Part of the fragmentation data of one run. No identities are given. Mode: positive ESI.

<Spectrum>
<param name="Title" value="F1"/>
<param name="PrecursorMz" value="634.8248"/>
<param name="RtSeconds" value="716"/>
<mass>226.887 362.826 430.795 158.917 227.894 569.163 499.772 568.195 597.245 430.906 130.126 463.953 570.184 243.876 434.801 504.800 270.186 311.209 578.843 633.229 261.844 294.945 498.755 131.127 435.054 598.242 233.879 632.357 431.815 507.099 296.785 633.163 283.182 352.747 432.795 229.010</mass>
<ab>1.00 0.55 0.27 0.19 0.14 0.13 0.13 0.13 0.11 0.10 0.10 0.10 0.09 0.09 0.09 0.09 0.09 0.09 0.09 0.09 0.09 0.09 0.09 0.09 0.09 0.09 0.08 0.08 0.08 0.08 0.08 0.08 0.08 0.08 0.07 0.07</ab>
</Spectrum>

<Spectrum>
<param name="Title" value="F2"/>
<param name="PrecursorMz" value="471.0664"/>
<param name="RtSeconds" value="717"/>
<mass>265.884 469.196 172.068 469.258 469.165 197.920 427.149 226.886 198.845 207.083 444.115 134.966 173.072 329.114 393.196 386.867 116.020 287.953 398.178 468.108 285.954 329.047 336.842 338.198 161.012 337.035 385.069 306.068 329.085 128.110 225.868 353.060 468.361 401.037 468.664</mass>
<ab>1.00 0.53 0.42 0.40 0.27 0.25 0.23 0.23 0.20 0.18 0.17 0.16 0.16 0.16 0.16 0.15 0.15 0.15 0.15 0.15 0.15 0.15 0.15 0.15 0.14 0.14 0.14 0.14 0.14 0.14 0.13 0.13 0.13 0.13 0.13</ab>
</Spectrum>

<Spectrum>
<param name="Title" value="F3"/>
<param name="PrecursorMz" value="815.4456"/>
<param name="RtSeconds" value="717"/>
<mass>226.888 535.121 150.084 243.867 813.427 813.444 812.293 300.908 435.177 362.906 161.073 251.048 291.014 685.223 335.904 170.077 227.888 642.281 270.898 158.917 172.067 209.060 305.115 399.111 404.818 813.213 129.951 265.885 320.780 449.670 584.723 342.020 477.312 521.402 770.638 314.911</mass>
<ab>1.00 0.43 0.40 0.37 0.31 0.31 0.29 0.28 0.27 0.26 0.26 0.25 0.25 0.25 0.24 0.24 0.24 0.24 0.23 0.23 0.23 0.23 0.23 0.22 0.22 0.22 0.22 0.22 0.22 0.22 0.22 0.21 0.21 0.21 0.21 0.20</ab>
</Spectrum>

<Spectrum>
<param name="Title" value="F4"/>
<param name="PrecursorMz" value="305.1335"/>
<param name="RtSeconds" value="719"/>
<mass>303.147 303.103 303.324 107.968 149.026 303.196 213.254</mass>
<ab>1.00 0.79 0.67 0.52 0.52 0.50 0.42</ab>
</Spectrum>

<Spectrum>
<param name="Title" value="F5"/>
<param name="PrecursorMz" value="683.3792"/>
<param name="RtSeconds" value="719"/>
<mass>379.915 430.934 429.101 663.443 413.350 376.262 129.986 200.969 329.020 511.602 263.140 147.065 270.985 267.993 150.129 328.911 209.041 300.972 681.647 226.945 247.047 275.207 362.929 477.017 435.205 456.298 592.904 227.133 272.136 406.906 498.902 174.955 281.176 175.120 227.106 357.067</mass>
<ab>1.00 0.92 0.87 0.87 0.79 0.74 0.72 0.72 0.72 0.72 0.71 0.68 0.67 0.65 0.64 0.64 0.61 0.61 0.61 0.60 0.60 0.60 0.60 0.60 0.58 0.58 0.58 0.57 0.57 0.57 0.57 0.56 0.56 0.54 0.54 0.54</ab>
</Spectrum>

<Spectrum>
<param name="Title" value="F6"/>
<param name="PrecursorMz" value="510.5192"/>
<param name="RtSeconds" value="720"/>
<mass>508.545 254.284 256.265 492.550 507.320 508.332 282.315 284.293 283.314 240.265 441.293 440.150 469.356</mass>
<ab>1.00 0.10 0.07 0.07 0.07 0.07 0.07 0.05 0.04 0.04 0.04 0.03 0.03</ab>
</Spectrum>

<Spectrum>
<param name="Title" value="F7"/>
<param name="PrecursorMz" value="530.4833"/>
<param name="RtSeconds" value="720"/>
<mass>226.951 528.556 156.150 323.192 403.250 500.352 243.943 527.424 109.081 107.982 465.812 527.780 528.307 311.936 528.827 137.152 260.931 317.137 355.212 496.328 379.926 465.327 466.396 484.358 355.726 460.059 465.207 498.902 158.959 331.105 450.216 527.275 309.317 460.302</mass>
<ab>1.00 0.55 0.45 0.41 0.41 0.39 0.39 0.39 0.37 0.36 0.36 0.35 0.34 0.33 0.33 0.32 0.32 0.32 0.32 0.32 0.31 0.31 0.31 0.31 0.30 0.30 0.30 0.30 0.28 0.28 0.28 0.28 0.27 0.27</ab>
</Spectrum>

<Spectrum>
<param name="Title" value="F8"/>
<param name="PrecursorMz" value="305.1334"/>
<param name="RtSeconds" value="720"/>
<mass>303.138 190.076 303.107 197.182 303.220 101.089 212.264 157.083 150.125</mass>
<ab>1.00 0.43 0.35 0.34 0.33 0.32 0.28 0.28 0.27</ab>
</Spectrum>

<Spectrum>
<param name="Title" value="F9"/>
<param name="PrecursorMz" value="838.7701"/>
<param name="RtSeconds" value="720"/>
<mass>226.952 566.886 158.968 430.912 771.478 634.868 702.866 362.923 294.935 227.957 202.068 175.131 275.111 771.871 364.937 772.491 703.867 189.120 630.778 460.938 835.669 195.062 553.358 305.167 228.955 204.886 437.187 567.893 833.859 191.040 242.943 435.081 523.024 702.767 836.302 265.969</mass>
<ab>1.00 0.40 0.37 0.27 0.23 0.21 0.20 0.19 0.17 0.16 0.13 0.12 0.12 0.11 0.11 0.11 0.10 0.10 0.10 0.10 0.10 0.09 0.09 0.09 0.09 0.09 0.09 0.09 0.09 0.08 0.08 0.08 0.08 0.08 0.08 0.08</ab>
</Spectrum>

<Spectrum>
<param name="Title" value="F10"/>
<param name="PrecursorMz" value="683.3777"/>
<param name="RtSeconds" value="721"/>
<mass>226.951 158.965 616.381 184.895 264.128 649.523 430.917 634.862 311.216 329.247 356.883 191.023 297.295 478.169 132.984 231.184 232.981 245.100 368.163 378.899 434.222 586.532 234.892 439.203 623.390 455.305 136.113 266.143 270.976 277.108 134.999 167.100 497.277 176.030 311.293 429.138</mass>
<ab>1.00 0.59 0.39 0.39 0.39 0.36 0.36 0.36 0.35 0.35 0.34 0.34 0.34 0.34 0.33 0.33 0.33 0.33 0.33 0.33 0.32 0.32 0.31 0.31 0.31 0.31 0.30 0.30 0.30 0.29 0.29 0.29 0.29 0.28 0.28 0.28</ab>
</Spectrum>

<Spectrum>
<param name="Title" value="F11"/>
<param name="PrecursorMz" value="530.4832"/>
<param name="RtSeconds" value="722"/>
<mass>226.954 528.433 188.125 511.889 124.126 279.244 527.838 282.311 290.971 216.924 374.273 430.912 256.965 496.320 362.922 528.543 527.591 329.239 363.937 383.329 366.126 459.341 513.385 527.305 278.277 363.171 243.944</mass>
<ab>1.00 0.38 0.36 0.36 0.34 0.33 0.31 0.29 0.29 0.29 0.29 0.29 0.28 0.28 0.27 0.26 0.26 0.25 0.25 0.24 0.23 0.23 0.23 0.23 0.23 0.21 0.17</ab>
</Spectrum>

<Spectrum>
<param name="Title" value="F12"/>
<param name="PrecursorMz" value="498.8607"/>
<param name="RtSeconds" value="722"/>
<mass>226.951 362.928 158.964 496.320 497.250 430.915 456.313 455.338 455.304 265.968 455.124 135.128 288.158 496.136 458.949 229.007 228.958 227.949 428.247 441.282 374.265 496.584 329.171 255.235 313.230 441.318 433.198 496.533 163.147 224.022 352.117 294.937 330.153 437.240 388.873 438.239</mass>
<ab>1.00 0.41 0.35 0.17 0.17 0.16 0.15 0.12 0.11 0.10 0.09 0.09 0.09 0.09 0.08 0.08 0.08 0.08 0.08 0.08 0.08 0.08 0.07 0.07 0.07 0.07 0.07 0.07 0.07 0.07 0.07 0.07 0.07 0.07 0.06 0.06</ab>
</Spectrum>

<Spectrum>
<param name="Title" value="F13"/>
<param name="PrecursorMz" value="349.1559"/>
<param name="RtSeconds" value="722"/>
<mass>347.162 347.219 107.089 122.095 272.247 160.135 307.150 308.292 309.124 346.343</mass>
<ab>1.00 0.83 0.53 0.47 0.45 0.42 0.42 0.39 0.38 0.36</ab>
</Spectrum>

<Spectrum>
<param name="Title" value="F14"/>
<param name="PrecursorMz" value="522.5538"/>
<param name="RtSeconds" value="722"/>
<mass>282.314 481.512 226.953 298.343 228.235 520.573 270.320 520.319 503.306 519.570 254.279 184.886 293.184 242.301 519.317 488.851 490.793 108.077 338.381 385.170 520.539 439.156 485.417 512.605 320.860 456.307 520.284 479.413 492.533 130.160 210.112 255.285 388.845 455.185 455.304 271.322</mass>
<ab>1.00 0.91 0.85 0.85 0.76 0.75 0.74 0.71 0.69 0.69 0.68 0.66 0.66 0.65 0.65 0.62 0.60 0.59 0.59 0.59 0.59 0.57 0.57 0.57 0.56 0.56 0.56 0.54 0.54 0.53 0.53 0.53 0.53 0.53 0.53 0.51</ab>
</Spectrum>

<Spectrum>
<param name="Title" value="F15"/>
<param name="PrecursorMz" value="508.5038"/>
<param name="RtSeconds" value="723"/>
<mass>284.296 256.264 254.285 371.161 282.317 441.302 286.310 200.098 283.321 492.549 285.295 506.539 439.151 471.105 505.518 215.757 401.346 257.284 340.357 493.588 499.369 158.969 278.215 416.245 210.199 265.958 454.511 409.358 459.270 505.290 173.175 298.310 109.104 302.981 240.265 327.337</mass>
<ab>1.00 0.76 0.43 0.42 0.41 0.37 0.29 0.29 0.28 0.28 0.25 0.25 0.25 0.23 0.23 0.22 0.22 0.22 0.22 0.19 0.17 0.16 0.16 0.16 0.15 0.15 0.15 0.15 0.15 0.15 0.15 0.15 0.15 0.15 0.14 0.14</ab>
</Spectrum>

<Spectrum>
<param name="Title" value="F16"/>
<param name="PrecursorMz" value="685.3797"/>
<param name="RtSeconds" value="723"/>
<mass>683.430 226.952 552.339 274.964 683.536 246.104 669.510 664.458 548.250 682.728 620.497 252.165 530.288 328.926 586.060 129.979 524.563 543.374 682.349 439.220 343.171 681.699 185.184 683.632 323.922 329.251 449.183 609.401 617.848 631.933 315.177 503.298 575.640 289.243 441.311 498.889</mass>
<ab>1.00 0.23 0.16 0.11 0.11 0.10 0.09 0.09 0.09 0.09 0.08 0.08 0.08 0.08 0.08 0.07 0.07 0.07 0.07 0.07 0.07 0.07 0.07 0.07 0.07 0.06 0.06 0.06 0.06 0.06 0.06 0.06 0.06 0.06 0.06 0.06</ab>
</Spectrum>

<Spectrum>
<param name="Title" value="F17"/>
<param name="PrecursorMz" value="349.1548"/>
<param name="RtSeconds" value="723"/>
<mass>347.170 149.026 305.243 331.127 306.075 191.153 307.120 98.058 129.984 144.081 235.097 347.240 334.302 316.822</mass>
<ab>1.00 0.79 0.77 0.75 0.72 0.69 0.65 0.61 0.56 0.56 0.55 0.53 0.51 0.47</ab>
</Spectrum>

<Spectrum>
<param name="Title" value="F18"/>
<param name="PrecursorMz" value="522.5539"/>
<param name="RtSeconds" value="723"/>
<mass>455.324 464.523 519.839 271.324 480.509 388.848 481.522 520.356 453.163 132.095 298.355 519.337 135.003 311.311 492.528 520.546 256.266 280.126 455.284 254.286 283.272 385.941 430.916 282.318 163.005 387.275 409.962 507.413 519.298 270.313 503.012 519.172 255.273 519.241 519.562</mass>
<ab>1.00 0.85 0.75 0.74 0.72 0.70 0.69 0.69 0.65 0.64 0.63 0.63 0.62 0.60 0.59 0.59 0.58 0.58 0.58 0.56 0.56 0.56 0.56 0.54 0.51 0.51 0.51 0.51 0.51 0.49 0.49 0.49 0.46 0.44 0.44</ab>
</Spectrum>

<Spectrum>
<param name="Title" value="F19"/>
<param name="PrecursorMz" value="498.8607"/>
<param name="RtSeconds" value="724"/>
<mass>226.952 158.962 362.928 496.333 227.955 455.307 430.910 458.128 230.921 463.295 333.147 294.945 496.278 295.941 433.240 128.142 495.521 317.112 136.113 225.183 294.980 259.089 437.189 496.562 147.113 228.957 496.470 497.236 161.018 175.020 292.954 414.409 497.316 243.939 172.004 234.947</mass>
<ab>1.00 0.59 0.27 0.15 0.14 0.12 0.11 0.10 0.10 0.09 0.09 0.09 0.09 0.09 0.09 0.08 0.08 0.08 0.08 0.08 0.08 0.08 0.08 0.08 0.07 0.07 0.07 0.07 0.07 0.07 0.07 0.07 0.07 0.07 0.06 0.06</ab>
</Spectrum>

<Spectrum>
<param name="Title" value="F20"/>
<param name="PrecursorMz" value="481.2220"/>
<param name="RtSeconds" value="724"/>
<mass>441.293 442.297 479.400 357.338 97.101 217.126 305.139 242.277 226.950 265.975 479.253 200.202 347.092 478.491 325.073 256.259 479.441 479.340 479.528</mass>
<ab>1.00 0.43 0.38 0.35 0.29 0.28 0.28 0.25 0.24 0.23 0.23 0.22 0.22 0.21 0.21 0.20 0.20 0.18 0.16</ab>
</Spectrum>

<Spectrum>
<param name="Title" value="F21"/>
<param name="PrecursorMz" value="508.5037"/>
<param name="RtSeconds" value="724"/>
<mass>256.264 254.282 258.278 284.296 282.313 492.550 270.317 286.316 494.557 257.263 505.552 441.297 240.273 469.332 439.151 265.226 298.309 425.174 437.239 371.163 505.787 109.101 171.063 369.910 228.229 158.959 216.909 102.092 196.211 243.946 268.306 313.336 419.226 442.301 198.223 452.478</mass>
<ab>1.00 0.73 0.62 0.60 0.32 0.28 0.21 0.20 0.20 0.20 0.18 0.18 0.17 0.16 0.15 0.15 0.14 0.14 0.14 0.14 0.14 0.13 0.13 0.13 0.13 0.12 0.12 0.12 0.12 0.11 0.11 0.11 0.11 0.11 0.11 0.11</ab>
</Spectrum>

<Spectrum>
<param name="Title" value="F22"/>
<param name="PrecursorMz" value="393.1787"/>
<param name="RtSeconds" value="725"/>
<mass>390.264 391.247 226.952 390.166 362.183 158.970 391.206 129.993 194.127 263.159 189.090</mass>
<ab>1.00 0.86 0.82 0.60 0.59 0.56 0.53 0.49 0.49 0.47 0.45</ab>
</Spectrum>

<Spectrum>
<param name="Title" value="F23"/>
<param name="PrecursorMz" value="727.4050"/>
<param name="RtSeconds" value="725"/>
<mass>685.435 686.439 687.439 688.445 226.953 687.554</mass>
<ab>1.00 0.55 0.13 0.05 0.05 0.04</ab>
</Spectrum>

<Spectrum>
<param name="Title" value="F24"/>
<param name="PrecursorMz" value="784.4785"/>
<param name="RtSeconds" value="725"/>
<mass>122.097 226.951 362.923 123.100 430.922 243.946 158.961 583.876 379.914 651.859 781.523 781.185 515.887 106.064 718.498 314.987 495.262 638.281 242.924 666.847 718.994 137.099 436.281 702.488 375.202 782.544 306.203 642.550 446.887 472.902 551.348 592.279 531.310 546.486 109.072 420.886</mass>
<ab>1.00 0.50 0.17 0.13 0.13 0.13 0.12 0.11 0.10 0.10 0.10 0.10 0.09 0.09 0.09 0.09 0.08 0.08 0.08 0.08 0.08 0.08 0.08 0.08 0.08 0.08 0.07 0.07 0.07 0.07 0.07 0.07 0.07 0.07 0.07 0.07</ab>
</Spectrum>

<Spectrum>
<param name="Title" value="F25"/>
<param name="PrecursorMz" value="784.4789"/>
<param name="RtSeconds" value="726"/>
<mass>122.062 226.888 515.737 781.327 430.784 124.054 123.068 716.244 651.690 564.223 133.943 509.108 230.859 782.956 213.010 507.068 782.303 567.147 388.736 507.780 609.342 782.511 637.211 663.258 747.683 419.128 447.777 373.118 514.737 665.257 700.909 242.859 362.831 375.107 485.170 531.096</mass>
<ab>1.00 0.44 0.16 0.15 0.13 0.13 0.12 0.08 0.08 0.08 0.08 0.07 0.07 0.07 0.07 0.07 0.07 0.07 0.06 0.06 0.06 0.06 0.06 0.06 0.06 0.06 0.06 0.06 0.06 0.06 0.06 0.06 0.06 0.06 0.06 0.06</ab>
</Spectrum>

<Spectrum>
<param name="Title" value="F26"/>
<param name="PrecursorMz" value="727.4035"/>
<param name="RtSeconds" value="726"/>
<mass>685.242 686.244 687.247 688.244</mass>
<ab>1.00 0.49 0.14 0.05</ab>
</Spectrum>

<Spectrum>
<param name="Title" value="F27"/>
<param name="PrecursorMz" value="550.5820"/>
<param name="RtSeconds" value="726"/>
<mass>508.402 509.406 492.412 298.264 226.885 481.120 548.441 133.056 514.161 425.099 482.131 256.891 312.231 170.046 482.092 257.035 315.300 357.056 175.909 265.886 548.682 276.027 465.440 508.511 510.406 317.831 430.803 493.466 548.355 269.232 270.248 414.158 429.223 354.269 503.086 150.059</mass>
<ab>1.00 0.28 0.20 0.15 0.14 0.11 0.11 0.11 0.10 0.10 0.09 0.09 0.09 0.09 0.08 0.08 0.08 0.08 0.08 0.08 0.07 0.07 0.07 0.07 0.07 0.07 0.07 0.07 0.07 0.07 0.07 0.07 0.07 0.06 0.06 0.06</ab>
</Spectrum>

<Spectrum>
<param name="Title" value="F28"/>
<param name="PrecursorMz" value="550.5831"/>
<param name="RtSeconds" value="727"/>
<mass>508.400 509.398 481.126 492.412 282.232 284.227 256.203 333.858 518.186 465.375 284.203 469.801 296.072 254.210 243.871 509.183 547.189 399.147 100.883 226.901 323.225 482.117 492.489 102.065 172.062 265.889 548.299 548.434 212.183 226.191 298.261 493.418 518.671 90.954 244.868 380.337</mass>
<ab>1.00 0.36 0.25 0.20 0.11 0.10 0.09 0.09 0.09 0.09 0.09 0.09 0.08 0.08 0.08 0.08 0.08 0.08 0.07 0.07 0.07 0.07 0.07 0.07 0.07 0.07 0.07 0.07 0.07 0.07 0.07 0.07 0.07 0.07 0.07 0.07</ab>
</Spectrum>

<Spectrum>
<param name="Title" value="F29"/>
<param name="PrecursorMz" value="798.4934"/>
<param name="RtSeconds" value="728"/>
<mass>136.073 137.078 226.886 498.759 362.821 158.925 487.105 271.075 528.896 208.979 430.798 341.208 605.761 121.050 133.026 138.061 320.771 441.176 294.862 459.199 546.279 728.534 228.895 391.939 441.060 671.313 257.031 258.113 312.814 650.880 352.798 217.047 460.180 728.405 734.344 794.552</mass>
<ab>1.00 0.28 0.26 0.12 0.11 0.10 0.10 0.09 0.08 0.08 0.08 0.08 0.08 0.08 0.08 0.08 0.08 0.07 0.07 0.07 0.07 0.07 0.07 0.07 0.07 0.07 0.07 0.07 0.07 0.07 0.07 0.07 0.07 0.07 0.07 0.07</ab>
</Spectrum>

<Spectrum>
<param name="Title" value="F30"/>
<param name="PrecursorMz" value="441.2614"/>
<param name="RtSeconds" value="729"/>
<mass>439.492 371.161 438.239 274.265 116.060 399.254 158.971 309.094 438.283 438.491 246.099 439.290 226.959 271.121 319.229 379.911 175.952 439.208 265.967 374.210 259.104 375.249 201.092 267.097 345.177 439.224 372.166</mass>
<ab>1.00 0.76 0.67 0.55 0.52 0.52 0.48 0.48 0.45 0.43 0.42 0.42 0.42 0.41 0.41 0.41 0.40 0.40 0.39 0.39 0.37 0.37 0.36 0.36 0.36 0.31 0.28</ab>
</Spectrum>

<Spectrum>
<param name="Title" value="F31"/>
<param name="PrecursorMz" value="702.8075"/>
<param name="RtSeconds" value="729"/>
<mass>226.950 430.914 158.963 362.924 566.882 498.893 495.254 698.986 401.938 545.887 265.971 429.168 200.954 620.439 621.390 154.886 459.305 436.199 90.973 464.908 384.150 682.890 291.241 439.202 699.973 227.950 294.937 525.280 534.793 172.123 505.247 594.908 668.940 687.629 698.671 159.976</mass>
<ab>1.00 0.89 0.47 0.38 0.32 0.24 0.17 0.17 0.12 0.12 0.11 0.11 0.11 0.11 0.11 0.11 0.11 0.10 0.10 0.10 0.10 0.10 0.10 0.09 0.09 0.09 0.09 0.09 0.09 0.09 0.09 0.09 0.09 0.09 0.09 0.09</ab>
</Spectrum>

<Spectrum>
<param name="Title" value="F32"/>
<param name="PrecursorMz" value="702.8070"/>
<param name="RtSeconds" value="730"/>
<mass>430.791 226.889 498.757 158.920 566.728 362.823 431.796 265.888 699.286 698.802 663.256 401.823 701.198 567.735 250.091 495.129 543.238 151.091 381.160 186.235 338.106 689.254 120.951 122.065 499.769 669.778 431.062 477.768 228.895 421.705 640.971 669.263 225.074 227.890 433.266 700.281</mass>
<ab>1.00 0.60 0.26 0.24 0.23 0.19 0.08 0.08 0.07 0.07 0.06 0.06 0.06 0.05 0.05 0.05 0.05 0.05 0.05 0.05 0.05 0.04 0.04 0.04 0.04 0.04 0.04 0.04 0.04 0.04 0.04 0.04 0.04 0.04 0.04 0.04</ab>
</Spectrum>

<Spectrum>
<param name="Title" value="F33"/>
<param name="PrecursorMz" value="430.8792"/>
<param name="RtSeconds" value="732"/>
<mass>226.888 311.208 158.919 429.196 227.893 429.116 90.948 261.066 312.235 294.856 429.059 200.909 428.197 428.131 362.839 193.028 429.154 142.049 388.254 309.191 160.972 228.892 237.234 313.227 162.952 312.210 311.293 227.240 428.251</mass>
<ab>1.00 0.18 0.17 0.16 0.11 0.09 0.08 0.08 0.07 0.07 0.07 0.07 0.07 0.07 0.06 0.06 0.05 0.05 0.05 0.05 0.05 0.05 0.05 0.05 0.05 0.05 0.05 0.04 0.04</ab>
</Spectrum>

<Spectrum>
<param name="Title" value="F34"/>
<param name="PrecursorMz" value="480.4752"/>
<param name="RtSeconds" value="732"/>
<mass>441.174 256.191 257.191 242.200 270.205 410.333 141.086 311.838 252.808 437.131 473.518 240.206 254.204 311.111 343.121 477.091 158.922 326.245 478.153 175.901 432.369 258.205 324.978 460.198 204.046 464.424 478.239 478.389 478.652 229.169 284.214 434.166 442.232 228.168 312.241 313.237</mass>
<ab>1.00 0.71 0.38 0.31 0.27 0.27 0.24 0.24 0.22 0.22 0.22 0.21 0.21 0.21 0.21 0.21 0.20 0.19 0.19 0.19 0.19 0.18 0.18 0.18 0.18 0.18 0.18 0.18 0.18 0.17 0.17 0.17 0.17 0.17 0.17 0.17</ab>
</Spectrum>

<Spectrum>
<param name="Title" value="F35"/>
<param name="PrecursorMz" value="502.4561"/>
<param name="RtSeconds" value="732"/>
<mass>437.113 226.886 500.370 412.171 500.660 293.096 499.232 243.868 468.178 366.106 184.843 230.868 434.137 457.158 232.920 300.883 369.102 482.228 150.090 436.815 315.090 430.782 227.892 353.117 421.098 361.128 369.041 441.199 460.070 287.062 500.175 500.295 129.952</mass>
<ab>1.00 0.88 0.42 0.40 0.40 0.37 0.37 0.35 0.35 0.35 0.34 0.32 0.32 0.32 0.32 0.32 0.32 0.32 0.31 0.31 0.30 0.30 0.29 0.29 0.29 0.28 0.28 0.28 0.27 0.27 0.27 0.27 0.25</ab>
</Spectrum>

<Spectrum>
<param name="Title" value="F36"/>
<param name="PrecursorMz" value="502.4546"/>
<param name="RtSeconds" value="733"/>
<mass>437.233 500.521 226.953 499.358 291.198 433.218 335.036 305.319 369.224 352.897 369.159 320.867 117.070 289.127 158.966 227.955 228.956 433.296 474.368 299.196 122.100 459.218 449.970 265.957 458.267 500.602 184.886 333.113 379.913 395.040 232.974 438.245 457.277</mass>
<ab>1.00 1.00 0.87 0.52 0.46 0.46 0.43 0.40 0.39 0.36 0.36 0.35 0.35 0.35 0.34 0.34 0.34 0.34 0.34 0.33 0.32 0.32 0.31 0.31 0.30 0.30 0.29 0.29 0.29 0.29 0.28 0.27 0.21</ab>
</Spectrum>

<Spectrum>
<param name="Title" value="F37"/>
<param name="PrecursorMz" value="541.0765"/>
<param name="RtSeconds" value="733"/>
<mass>502.492 538.581 538.621 226.952 330.847 458.935 507.289 283.043 463.276 503.494 539.270 147.062 337.133 538.349 299.079 510.359 328.961 362.943 199.131 158.966 255.301 297.084 315.148 510.557 285.065 492.976 521.571 90.976 149.040 270.978 473.121 481.515 500.995 150.122 171.065 483.280</mass>
<ab>1.00 0.89 0.68 0.64 0.45 0.44 0.44 0.41 0.41 0.41 0.41 0.40 0.40 0.38 0.37 0.37 0.35 0.35 0.35 0.34 0.33 0.33 0.33 0.33 0.32 0.32 0.32 0.32 0.32 0.32 0.32 0.32 0.32 0.31 0.31 0.30</ab>
</Spectrum>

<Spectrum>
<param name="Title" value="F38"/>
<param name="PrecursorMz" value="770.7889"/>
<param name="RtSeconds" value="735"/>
<mass>226.951 634.877 362.924 498.901 430.913 702.864 605.901 566.887 363.936 228.961 311.286 161.020 435.126 602.490 158.964 227.016 227.955 216.933 663.397 565.039 637.922 703.881 340.955 344.923 108.017 429.005 504.923 593.848 635.881 108.082 261.162 469.908 704.904 768.643 243.935 247.197</mass>
<ab>1.00 0.62 0.39 0.35 0.32 0.28 0.22 0.18 0.16 0.14 0.13 0.13 0.12 0.12 0.12 0.12 0.12 0.12 0.12 0.11 0.11 0.11 0.11 0.11 0.11 0.11 0.11 0.11 0.11 0.11 0.11 0.11 0.11 0.10 0.10 0.10</ab>
</Spectrum>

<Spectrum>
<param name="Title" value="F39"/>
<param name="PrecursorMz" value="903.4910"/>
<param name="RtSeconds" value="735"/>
<mass>226.951 770.847 634.872 498.907 158.967 702.858 430.912 607.267 519.221 626.263 342.238 575.265 460.227 243.945 771.831 520.249 541.913 222.957 492.262 539.263 695.895 578.296 629.224 396.413 362.923 439.152 516.250 740.901 838.819 145.957 401.943 566.269 885.535 216.921 426.105 798.129</mass>
<ab>1.00 0.33 0.27 0.22 0.20 0.19 0.16 0.15 0.15 0.13 0.13 0.13 0.12 0.12 0.11 0.11 0.11 0.11 0.11 0.11 0.11 0.11 0.11 0.10 0.10 0.10 0.10 0.10 0.10 0.10 0.10 0.09 0.09 0.09 0.09 0.09</ab>
</Spectrum>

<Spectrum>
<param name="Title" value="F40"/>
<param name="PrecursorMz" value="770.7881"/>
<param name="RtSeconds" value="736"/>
<mass>226.950 498.900 362.928 430.917 566.887 158.963 634.876 702.858 330.244 294.938 453.363 493.394 420.898 767.599 203.104 228.949 263.118 347.200 630.134 217.106 568.894 442.273 131.962 227.959 221.973 319.220 441.296 692.898 750.127 115.124 352.891 156.986 199.088 234.116 441.335 456.065</mass>
<ab>1.00 0.77 0.68 0.49 0.39 0.24 0.20 0.16 0.13 0.12 0.11 0.10 0.09 0.09 0.08 0.08 0.08 0.08 0.08 0.08 0.08 0.08 0.08 0.08 0.08 0.08 0.08 0.08 0.08 0.07 0.07 0.07 0.07 0.07 0.07 0.07</ab>
</Spectrum>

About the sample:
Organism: Cyanobacteria
Instrument: maXis
Preparation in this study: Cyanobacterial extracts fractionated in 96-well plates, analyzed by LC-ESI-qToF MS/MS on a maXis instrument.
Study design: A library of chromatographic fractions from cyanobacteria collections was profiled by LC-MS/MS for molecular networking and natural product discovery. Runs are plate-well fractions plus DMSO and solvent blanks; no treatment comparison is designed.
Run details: method: LC-ESI-qToF MS/MS, maXis
Dataset: Cyanobacteria
